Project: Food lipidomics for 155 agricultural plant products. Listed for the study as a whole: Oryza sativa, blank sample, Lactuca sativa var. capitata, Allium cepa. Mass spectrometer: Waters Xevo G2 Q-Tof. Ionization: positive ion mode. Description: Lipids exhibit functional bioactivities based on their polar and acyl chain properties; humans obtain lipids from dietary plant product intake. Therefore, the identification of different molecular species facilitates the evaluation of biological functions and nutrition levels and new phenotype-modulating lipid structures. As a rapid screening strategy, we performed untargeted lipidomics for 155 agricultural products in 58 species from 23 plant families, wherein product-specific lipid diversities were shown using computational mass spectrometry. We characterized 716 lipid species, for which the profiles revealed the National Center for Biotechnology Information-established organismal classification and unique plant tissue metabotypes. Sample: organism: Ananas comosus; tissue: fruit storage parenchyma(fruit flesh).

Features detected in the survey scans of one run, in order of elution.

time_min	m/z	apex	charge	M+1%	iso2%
7.67	873.686	9.7e2	-	-	-
7.67	1101.336	8.7e2	-	-	-
7.67	538.460	5.0e2	-	-	-
7.67	151.121	3.4e2	-	-	-
7.67	793.719	2.8e2	-	-	-
7.68	1083.335	7.7e2	1	78	59
7.68	1145.159	3.1e2	-	-	-
7.70	1082.312	8.1e2	1	78	-
7.70	111.090	8.1e2	-	-	-
7.70	171.139	2.7e2	-	-	-
7.71	1100.263	6.2e2	-	-	-
7.71	158.155	2.8e2	-	-	-
7.73	792.704	4.1e2	-	-	-
7.73	690.502	4.1e2	-	-	-
7.74	170.132	9.5e2	-	-	-
7.74	900.727	5.6e2	-	-	-
7.74	923.802	4.2e2	-	-	-
7.74	688.483	3.6e2	-	-	-
7.74	915.687	3.2e2	-	-	-
7.76	780.701	8.1e2	-	-	-
7.76	129.102	7.4e2	-	-	-
7.76	871.577	5.7e2	-	-	-
7.76	125.106	3.7e2	-	-	-
7.77	965.776	8.5e2	-	-	-
7.77	994.336	7.9e2	-	-	-
7.78	995.333	8.1e2	-	-	-
7.78	997.334	6.3e2	1	35	-
7.78	139.122	4.8e2	-	-	-
7.78	964.765	3.6e2	-	-	-
7.78	1011.814	2.7e2	-	-	-
7.79	886.668	8.2e2	-	-	-
7.79	207.159	3.9e2	-	-	-
7.79	327.081	2.8e2	-	-	-
7.80	950.763	7.8e2	-	-	-
7.80	818.727	7.1e2	1	48	-
7.80	883.767	3.8e2	-	-	-
7.80	806.728	3.4e2	-	-	-
7.81	996.808	7.5e2	-	-	-
7.81	780.724	5.7e2	-	-	-
7.81	392.281	4.5e2	-	-	-
7.81	937.757	4.1e2	-	-	-
7.82	951.765	9.6e2	-	-	-
7.82	151.121	4.4e2	-	-	-
7.82	114.094	3.3e2	-	-	-
7.83	886.779	4.2e2	-	-	-
7.83	982.775	4.0e2	-	-	-
7.84	692.524	7.2e2	-	-	-
7.84	169.136	5.7e2	-	-	-
7.84	707.622	2.6e2	-	-	-
7.85	707.656	6.1e2	-	-	-
7.85	750.631	5.2e2	-	-	-
7.85	708.657	5.0e2	-	-	-
7.85	807.738	4.0e2	1	40	-
7.85	167.037	3.8e2	-	-	-
7.87	930.812	1.0e3	-	-	-
7.87	794.686	9.1e2	-	-	-
7.87	885.766	4.8e2	-	-	-
7.87	1309.027	3.8e2	1	48	-
7.87	932.823	3.0e2	-	-	-
7.87	887.783	2.9e2	-	-	-
7.88	771.605	7.3e2	-	-	-
7.88	767.570	5.2e2	-	-	-
7.88	171.151	4.7e2	-	-	-
7.88	935.774	4.6e2	-	-	-
7.88	690.510	4.4e2	-	-	-
7.88	714.505	2.7e2	-	-	-
7.89	809.718	8.5e2	1	52	-
7.89	707.639	3.9e2	-	-	-
7.90	749.627	6.9e2	-	-	-
7.90	171.143	6.3e2	-	-	-
7.90	806.730	3.8e2	-	-	-
7.90	114.092	3.4e2	-	-	-
7.90	781.683	3.4e2	-	-	-
7.90	392.281	2.9e2	-	-	-
7.90	782.701	4.9e2	-	-	-
7.90	882.757	4.8e2	-	-	-
7.90	199.168	4.1e2	-	-	-
7.91	858.534	8.8e2	-	-	-
7.91	1136.906	7.0e2	-	-	-
7.91	190.963	5.2e2	-	-	-
7.91	810.749	4.1e2	-	-	-
7.91	780.654	3.5e2	-	-	-
7.91	1058.314	2.7e2	-	-	-
7.91	966.753	5.5e2	-	-	-
7.91	807.719	5.4e2	-	-	-
7.91	796.727	4.7e2	-	-	-
7.91	858.494	4.5e2	-	-	-
7.91	881.731	4.1e2	-	-	-
7.91	128.109	2.9e2	-	-	-
7.92	183.150	5.8e2	-	-	-
7.92	718.540	5.4e2	-	-	-
7.92	1136.951	5.2e2	1	89	-
7.92	987.840	4.8e2	-	-	-
7.92	279.161	4.2e2	-	-	-
7.92	1000.864	3.6e2	-	-	-
7.92	770.705	2.8e2	-	-	-
7.93	986.862	5.5e2	-	-	-
7.93	1137.916	5.5e2	-	-	-
7.93	392.289	4.4e2	-	-	-
7.93	891.666	3.5e2	-	-	-
